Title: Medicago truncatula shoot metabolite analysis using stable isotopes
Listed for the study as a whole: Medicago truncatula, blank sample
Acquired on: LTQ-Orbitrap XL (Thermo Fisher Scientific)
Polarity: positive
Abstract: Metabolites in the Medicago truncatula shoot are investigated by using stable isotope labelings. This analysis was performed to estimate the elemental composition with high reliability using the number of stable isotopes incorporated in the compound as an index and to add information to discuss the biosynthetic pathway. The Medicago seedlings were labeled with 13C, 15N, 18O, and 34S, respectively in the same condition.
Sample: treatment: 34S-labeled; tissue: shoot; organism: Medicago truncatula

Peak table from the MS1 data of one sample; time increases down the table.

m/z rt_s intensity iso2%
131.129 309 1.3e7 -
147.113 311 3.3e6 -
131.129 314 2.1e7 -
166.070 314 1.3e6 -
156.077 315 1.3e6 -
132.132 315 1.1e6 -
114.103 315 8.6e5 -
122.924 317 1.3e6 -
106.951 317 7.5e5 -
131.129 318 1.9e7 -
169.085 318 9.2e5 8
206.886 321 2.8e6 -
410.849 321 7.6e5 -
166.070 324 1.6e6 -
106.951 327 2.3e6 -
258.899 327 1.8e6 15
494.810 329 8.7e5 29
122.925 330 1.6e7 -
426.822 330 1.7e6 29
510.784 330 1.7e6 40
342.861 330 1.5e6 -
662.733 330 7.6e5 41
274.873 332 5.8e6 22
190.912 332 4.0e6 15
594.745 332 1.3e6 43
678.707 332 1.3e6 47
762.668 332 9.2e5 59
164.074 332 8.9e5 -
358.835 333 3.2e6 31
442.796 333 2.8e6 36
542.732 333 2.6e6 48
526.758 333 2.6e6 44
166.070 333 2.1e6 -
610.719 333 1.4e6 50
140.011 333 1.4e6 -
694.681 333 1.3e6 46
204.026 333 1.2e6 8
778.642 333 8.5e5 -
122.925 335 1.9e7 15
290.847 335 1.1e7 29
206.886 335 8.8e6 20
458.770 335 2.7e6 42
374.809 335 2.2e6 33
231.989 335 1.3e6 -
626.693 335 1.0e6 -
315.950 335 9.3e5 -
212.852 336 2.0e6 -
296.813 336 1.7e6 -
194.033 336 1.5e6 -
174.896 336 1.5e6 -
418.954 336 1.2e6 -
380.775 336 1.2e6 -
176.122 336 7.6e5 -
502.915 336 7.3e5 -
213.075 338 1.9e7 8
189.160 338 5.8e6 -
251.031 338 5.7e6 -
334.992 338 2.7e6 -
297.036 338 1.7e6 -
196.048 338 1.6e6 -
235.057 338 1.2e6 -
197.101 338 1.1e6 -
177.098 338 1.0e6 -
175.119 339 1.5e8 -
349.231 339 1.3e7 -
387.187 339 5.7e6 -
523.343 339 4.1e6 -
311.052 339 2.1e6 -
349.008 339 1.7e6 -
485.164 339 1.3e6 -
340.182 339 1.3e6 -
102.055 340 1.6e6 -
156.077 342 2.5e6 -
307.173 342 1.8e6 -
176.116 342 1.5e6 -
171.017 343 9.5e6 8
155.043 343 1.4e6 -
303.070 343 1.2e6 -
133.061 345 3.5e8 1
106.050 345 2.4e6 -
925.884 345 1.4e6 -
870.005 345 8.4e5 -
529.221 347 9.2e6 -
397.168 347 6.5e6 -
793.328 347 4.2e6 -
661.275 347 3.5e6 -
595.248 347 3.1e6 -
925.382 347 3.0e6 -
133.063 347 2.9e6 74
133.065 347 2.6e6 -
133.057 347 2.5e6 -
134.058 347 2.5e6 -
116.034 347 2.4e6 -
837.346 347 2.4e6 -
859.355 347 2.3e6 -
529.723 347 2.0e6 -
133.055 347 2.0e6 -
881.364 347 1.9e6 -
727.302 347 1.9e6 -
925.716 347 1.8e6 -
